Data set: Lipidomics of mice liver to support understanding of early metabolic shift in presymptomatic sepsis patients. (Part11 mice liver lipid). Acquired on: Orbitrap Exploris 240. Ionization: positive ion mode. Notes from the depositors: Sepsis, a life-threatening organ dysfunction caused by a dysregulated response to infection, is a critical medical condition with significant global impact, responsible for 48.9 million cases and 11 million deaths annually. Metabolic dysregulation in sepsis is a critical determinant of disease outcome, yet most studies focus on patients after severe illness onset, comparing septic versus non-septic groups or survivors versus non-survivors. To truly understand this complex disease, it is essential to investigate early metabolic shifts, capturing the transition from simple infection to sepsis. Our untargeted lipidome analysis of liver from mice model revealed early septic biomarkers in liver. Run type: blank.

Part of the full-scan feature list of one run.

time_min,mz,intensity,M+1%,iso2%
20.11,855.970,8.2e4,-,-
20.11,353.266,6.4e4,-,-
20.11,615.454,6.0e4,-,-
20.11,372.102,5.5e4,-,-
20.11,304.896,5.3e4,-,-
20.11,559.424,5.1e4,-,-
20.11,719.854,5.1e4,-,-
20.12,714.527,8.8e4,-,-
20.12,478.844,8.7e4,-,-
20.12,735.538,8.4e4,-,-
20.12,731.036,7.3e4,-,-
20.12,1101.815,5.4e4,-,-
20.12,907.669,4.7e4,-,-
20.13,746.045,7.6e4,-,-
20.13,513.322,6.6e4,-,-
20.13,702.214,6.1e4,-,-
20.14,701.859,1.1e5,-,-
20.14,726.533,8.8e4,-,-
20.14,1072.294,6.3e4,94,-
20.14,759.674,5.6e4,-,-
20.14,299.062,5.1e4,-,-
20.14,964.782,5.0e4,-,-
20.16,755.553,7.6e4,-,-
20.16,718.530,7.5e4,-,-
20.16,728.535,7.2e4,-,-
20.16,777.234,7.2e4,-,-
20.16,607.959,6.9e4,-,-
20.16,576.535,5.3e4,-,-
20.17,848.628,7.2e4,-,-
20.17,514.875,5.9e4,-,-
20.17,723.582,5.7e4,-,-
20.17,425.364,5.5e4,-,-
20.18,832.607,8.9e4,-,-
20.18,847.618,7.0e4,-,-
20.18,251.047,6.3e4,-,-
20.18,700.520,6.2e4,-,-
20.18,624.472,5.7e4,-,-
20.18,573.440,5.6e4,-,-
20.18,354.895,5.6e4,-,-
20.18,406.389,4.6e4,-,-
20.19,830.608,8.3e4,-,-
20.19,755.222,7.2e4,-,-
20.19,464.431,5.8e4,-,-
20.19,549.917,5.1e4,-,-
20.19,909.555,5.0e4,-,-
20.20,875.318,8.8e4,-,-
20.20,992.070,7.0e4,-,-
20.20,837.623,6.9e4,-,-
20.20,719.535,6.1e4,-,-
20.21,762.560,9.0e4,-,-
20.21,769.562,7.3e4,-,-
20.21,934.028,7.2e4,-,-
20.21,785.576,6.1e4,-,-
20.21,322.210,5.8e4,-,-
20.21,1021.702,5.6e4,-,-
20.21,516.374,5.4e4,-,-
20.21,865.528,5.4e4,-,-
20.21,498.452,5.2e4,-,-
20.21,340.931,5.0e4,-,-
20.21,558.857,4.9e4,-,-
20.22,663.166,9.4e4,-,-
20.22,682.513,8.1e4,-,-
20.22,505.863,8.1e4,-,-
20.22,607.959,7.4e4,-,-
20.22,996.604,6.9e4,-,-
20.22,953.376,6.0e4,-,-
20.22,659.480,5.7e4,-,-
20.22,229.180,5.6e4,-,-
20.22,653.407,5.3e4,-,-
20.22,499.816,5.0e4,-,-
20.22,309.227,4.9e4,-,-
20.23,733.546,1.0e5,-,-
20.23,310.009,7.5e4,-,-
20.23,704.780,7.5e4,-,-
20.23,543.842,7.5e4,-,-
20.23,719.033,6.5e4,-,-
20.23,549.860,5.4e4,-,-
20.23,259.915,5.4e4,-,-
20.23,529.332,4.7e4,-,-
20.24,753.559,1.2e5,-,-
20.24,797.928,1.1e5,-,-
20.24,427.267,7.9e4,-,-
20.24,469.296,6.0e4,-,-
20.25,585.109,7.8e4,-,-
20.25,658.478,6.7e4,-,-
20.25,608.385,6.2e4,-,-
20.25,699.797,5.8e4,-,-
20.25,815.596,5.6e4,-,-
20.26,1071.793,6.3e4,-,-
20.26,834.615,6.0e4,-,-
20.26,362.369,5.0e4,-,-
20.28,767.563,1.1e5,-,-
20.28,656.494,7.2e4,-,-
20.28,772.569,6.9e4,-,-
20.28,206.894,6.9e4,-,-
20.28,696.846,5.3e4,-,-
20.29,615.488,7.1e4,-,-
20.29,759.674,7.0e4,-,-
20.30,672.491,9.1e4,-,-
20.30,675.509,6.8e4,-,-
20.30,820.604,6.1e4,-,-
20.30,672.526,6.0e4,-,-
20.30,327.008,5.7e4,-,-
20.30,1021.701,5.7e4,-,-
20.30,573.359,5.6e4,-,-
20.30,557.348,5.6e4,-,-
20.30,702.215,5.3e4,-,-
20.30,565.567,4.8e4,-,-
20.31,798.595,1.2e5,-,-
20.31,893.662,7.1e4,-,-
20.31,717.522,6.9e4,-,-
20.31,744.547,5.3e4,-,-
20.31,1034.823,5.2e4,-,-
20.31,732.447,4.9e4,-,-
20.32,437.875,1.1e5,-,-
20.32,687.507,1.0e5,-,-
20.32,933.694,8.8e4,-,-
20.32,835.619,6.9e4,-,-
20.32,480.841,5.7e4,-,-
20.32,771.566,5.4e4,-,-
20.33,956.708,7.2e4,-,-
20.33,991.736,7.0e4,-,-
20.33,757.891,6.2e4,-,-
20.33,794.581,5.9e4,-,-
20.34,731.535,1.0e5,-,-
20.34,705.520,9.6e4,-,-
20.34,609.882,5.8e4,-,-
20.34,549.918,5.7e4,-,-
20.34,381.298,5.1e4,-,-
20.34,385.179,4.8e4,-,-
20.34,342.869,4.6e4,-,-
20.35,724.043,1.3e5,-,-
20.35,714.527,1.0e5,-,-
20.35,803.589,8.3e4,-,-
20.35,554.427,8.0e4,-,-
20.35,1101.314,7.4e4,-,-
20.35,279.159,6.7e4,-,-
20.35,576.535,5.3e4,-,-
20.35,830.610,5.2e4,-,-
20.35,492.405,5.0e4,-,-
20.36,556.442,1.7e5,-,-
20.36,836.624,1.1e5,-,-
20.36,1014.751,7.0e4,-,-
20.36,740.887,6.8e4,-,-
20.36,775.564,6.0e4,-,-
20.36,559.425,5.9e4,-,-
20.36,682.806,5.7e4,-,-
20.36,784.574,5.6e4,-,-
20.36,953.581,5.4e4,-,-
20.36,1063.785,5.3e4,-,-
20.36,723.582,5.2e4,-,-
20.36,529.414,5.1e4,-,-
20.36,719.855,5.1e4,-,-
20.37,536.166,6.5e4,-,-
20.37,541.450,6.2e4,-,-
20.37,746.045,5.7e4,-,-
20.37,665.461,5.0e4,-,-
20.37,981.598,4.9e4,-,-
20.37,497.424,4.9e4,-,-
20.37,584.358,4.7e4,-,-
20.38,914.347,9.4e4,-,-
20.38,780.571,7.5e4,-,-
20.38,992.069,6.1e4,-,-
20.38,425.364,6.0e4,-,-
20.38,560.871,5.3e4,-,-
20.38,799.587,4.9e4,-,-
20.40,777.577,1.2e5,-,-
20.40,447.346,7.7e4,-,-
20.40,735.537,6.8e4,-,-
20.40,499.816,5.6e4,-,-
20.40,402.270,5.4e4,-,-
20.40,238.099,5.0e4,-,-
20.41,540.447,1.8e5,-,-
20.41,450.415,8.5e4,-,-
20.41,701.599,5.5e4,-,-
20.41,736.206,4.8e4,-,-
20.41,480.426,4.7e4,-,-
20.42,847.619,7.1e4,-,-
20.42,259.916,6.3e4,-,-
20.42,750.794,6.0e4,-,-
20.42,819.596,4.9e4,-,-
20.43,772.567,8.7e4,-,-
20.43,699.797,7.0e4,-,-
20.43,436.400,5.8e4,-,-
20.43,914.677,5.8e4,-,-
20.44,869.647,1.0e5,-,-
20.44,743.546,8.2e4,-,-
20.45,733.547,9.7e4,-,-
20.45,789.078,6.1e4,-,-
20.46,952.578,8.6e4,-,-
20.46,769.565,6.4e4,-,-
20.47,776.573,1.0e5,-,-
20.47,817.276,9.2e4,-,-
20.47,628.464,8.0e4,-,-
20.47,996.604,7.9e4,-,-
20.47,762.820,6.3e4,-,-
20.47,876.531,6.0e4,-,-
20.47,909.555,4.9e4,-,-
20.47,731.037,4.9e4,-,-
20.48,894.661,7.2e4,-,-
20.48,792.579,7.2e4,-,-
20.48,661.494,6.4e4,-,-
20.48,702.214,6.1e4,-,-
20.48,693.511,6.0e4,-,-
20.48,717.522,5.7e4,-,-
20.48,208.891,4.9e4,-,-
20.49,777.234,8.6e4,-,-
20.49,1043.772,5.7e4,-,-
20.49,828.809,5.4e4,-,-
20.49,492.405,5.0e4,-,-
20.50,738.043,6.0e4,-,-
20.50,953.041,5.0e4,-,-
20.52,584.473,1.6e5,27,-
20.52,993.742,8.4e4,-,-
20.52,477.302,6.4e4,70,-
20.52,748.217,6.0e4,-,-
20.52,340.931,5.3e4,-,-
20.52,211.144,5.2e4,-,-
20.53,1013.749,1.0e5,-,-
20.53,786.576,8.5e4,-,-
20.53,876.639,7.5e4,-,-
20.53,1042.770,7.4e4,-,-
20.53,658.479,5.8e4,-,-
20.53,701.599,4.9e4,-,-
20.53,1101.814,4.8e4,-,-
20.53,1041.634,4.7e4,-,-
20.53,496.385,4.7e4,-,-
20.54,535.335,6.6e4,-,-
20.54,578.939,5.8e4,-,-
20.54,1071.791,5.7e4,-,-
20.54,979.764,5.3e4,-,-
20.55,515.892,1.1e5,-,-
20.55,232.897,9.5e4,-,-
20.55,806.592,8.9e4,-,-
20.55,788.579,8.9e4,-,-
20.55,425.364,6.0e4,-,-
20.55,309.227,5.6e4,-,-
20.55,372.102,5.6e4,-,-
20.55,703.215,5.2e4,-,-
20.55,744.655,5.0e4,-,-
20.55,920.557,4.9e4,-,-
20.56,470.369,1.5e5,-,-
20.56,760.552,1.0e5,-,-
20.56,808.592,8.5e4,-,-
20.56,641.837,7.9e4,-,-
20.56,710.520,6.8e4,-,-
20.56,685.205,6.4e4,-,-
20.56,688.519,6.2e4,-,-
20.56,888.650,6.1e4,-,-
20.56,740.883,5.4e4,-,-
20.57,801.588,9.4e4,-,-
20.57,682.515,7.5e4,-,-
20.57,673.494,6.7e4,-,-
20.57,700.520,5.5e4,-,-
20.57,1188.376,5.2e4,-,-
20.57,495.834,5.1e4,-,-
20.57,548.828,4.6e4,-,-
20.58,856.637,1.1e5,-,-
20.58,837.291,8.8e4,-,-
20.58,746.559,7.9e4,-,-
20.58,856.972,5.7e4,-,-
20.58,895.664,5.1e4,-,-
20.58,744.260,4.9e4,-,-
20.58,304.896,4.8e4,-,-
20.59,835.617,9.2e4,-,-
20.59,513.322,6.8e4,-,-
20.59,799.588,6.6e4,-,-
20.59,497.424,5.8e4,-,-
20.59,833.606,5.6e4,-,-
20.59,821.604,5.6e4,-,-
20.60,749.549,8.2e4,-,-
20.60,830.609,7.5e4,-,-
20.60,584.438,7.1e4,-,-
20.60,837.620,6.6e4,-,-
20.60,1024.620,6.2e4,-,-
20.60,758.056,6.2e4,-,-
20.60,675.508,5.3e4,-,-
20.61,643.151,1.1e5,-,-
20.61,690.499,1.0e5,-,-
20.61,817.944,1.0e5,92,-
20.61,849.519,9.1e4,-,-
20.61,742.674,6.3e4,-,-
20.61,413.266,5.2e4,-,-
20.61,865.529,4.8e4,-,-
20.63,738.043,7.5e4,-,-
20.63,279.159,6.8e4,-,-
20.63,754.551,5.1e4,-,-
20.64,214.089,1.5e5,-,-
20.64,875.987,7.8e4,-,-
20.64,775.564,7.5e4,-,-
20.64,464.431,6.5e4,-,-
20.64,659.480,5.7e4,-,-
20.64,492.405,5.6e4,-,-
20.64,327.008,5.5e4,-,-
20.64,719.854,5.4e4,-,-
20.65,724.538,1.1e5,-,-
20.65,806.595,1.1e5,-,-
20.65,825.605,6.4e4,-,-
20.65,311.929,6.2e4,-,-
20.65,229.180,6.2e4,-,-
20.65,617.384,6.1e4,-,-
20.65,587.868,6.0e4,-,-
20.65,369.888,5.5e4,-,-
20.65,824.601,4.6e4,-,-
20.66,894.999,8.7e4,-,-
20.66,379.917,8.2e4,-,-
20.66,937.571,7.6e4,-,-
20.66,934.029,6.3e4,-,-
20.66,391.342,4.9e4,-,-
20.67,551.345,7.0e4,-,-
20.67,673.414,6.0e4,-,-
20.67,717.523,5.5e4,-,-
20.68,616.463,1.8e5,-,-
20.68,766.563,8.1e4,-,-
20.68,777.235,7.4e4,-,-
20.68,339.345,7.0e4,-,-
20.68,666.496,6.3e4,-,-
20.68,742.548,5.1e4,-,-
20.68,972.722,5.1e4,-,-
20.68,682.806,5.0e4,-,-
20.69,717.441,7.9e4,-,-
20.69,494.441,6.4e4,-,-
20.69,991.734,5.9e4,-,-
20.69,584.359,4.6e4,-,-
20.70,933.693,9.3e4,-,-
20.70,755.553,8.7e4,-,-
20.70,585.443,8.3e4,-,-
20.70,414.868,6.3e4,-,-
20.70,320.960,6.2e4,-,-
20.70,672.527,5.6e4,-,-
20.70,352.246,5.1e4,-,-
20.70,828.810,4.8e4,-,-
20.71,614.484,1.8e5,-,-
20.71,760.227,1.1e5,-,-
20.71,796.582,1.0e5,-,-
20.71,731.535,8.9e4,-,-
20.71,898.667,8.2e4,-,-
20.71,719.536,8.1e4,-,-
20.71,516.374,6.2e4,-,-
20.71,675.759,5.4e4,-,-
20.71,406.389,4.9e4,-,-
20.71,255.157,4.7e4,-,-
20.72,721.208,1.4e5,-,-
20.72,549.416,9.3e4,54,-
20.72,965.714,7.9e4,-,-
20.72,767.564,7.1e4,-,-
20.72,780.571,7.0e4,-,-
20.72,815.595,6.7e4,-,-
20.72,895.334,6.1e4,-,-
20.72,848.628,6.0e4,-,-
20.72,614.449,5.8e4,-,-
20.72,541.450,5.7e4,-,-
20.72,658.477,5.0e4,-,-
20.72,529.332,4.9e4,-,-
20.72,485.388,4.8e4,-,-
20.74,672.411,1.1e5,-,-
20.74,782.582,1.1e5,-,-
20.74,743.546,1.1e5,-,-
20.74,413.885,8.8e4,-,-
20.74,914.678,7.9e4,-,-
20.74,759.672,7.6e4,-,-
20.74,573.359,7.6e4,-,-
20.74,700.519,7.2e4,-,-
20.74,412.853,6.8e4,-,-
20.74,691.508,6.3e4,-,-
20.74,742.674,6.0e4,-,-
20.75,791.588,8.6e4,-,-
20.75,701.409,7.5e4,-,-
20.75,820.601,7.2e4,-,-
20.75,894.663,7.2e4,-,-
20.75,656.493,7.1e4,-,-
20.75,624.472,6.9e4,-,-
20.75,695.521,6.8e4,-,-
20.75,469.296,6.2e4,-,-
20.75,770.564,5.0e4,-,-
20.75,304.896,4.9e4,-,-
20.76,811.105,1.4e5,-,-
20.76,753.557,8.5e4,-,-
20.76,624.236,5.7e4,-,-
20.76,559.425,5.5e4,-,-
20.76,1100.813,5.2e4,133,-
20.76,694.836,5.1e4,-,-
20.77,914.347,8.4e4,-,-
20.77,784.574,8.3e4,-,-
20.77,726.533,8.2e4,-,-
20.77,477.301,6.6e4,-,-
20.77,628.858,4.7e4,-,-
20.78,836.623,9.2e4,-,-
20.78,1130.335,7.6e4,-,-
20.78,735.536,6.4e4,-,-
20.78,553.459,6.1e4,-,-
20.78,535.335,6.0e4,-,-
20.78,849.629,5.3e4,-,-
20.78,704.780,5.1e4,-,-
20.79,694.521,1.4e5,-,-
20.79,665.499,1.4e5,-,-
20.79,387.214,1.1e5,-,-
20.79,553.408,9.6e4,-,-
20.79,731.037,9.5e4,-,-
20.79,1014.751,7.1e4,-,-
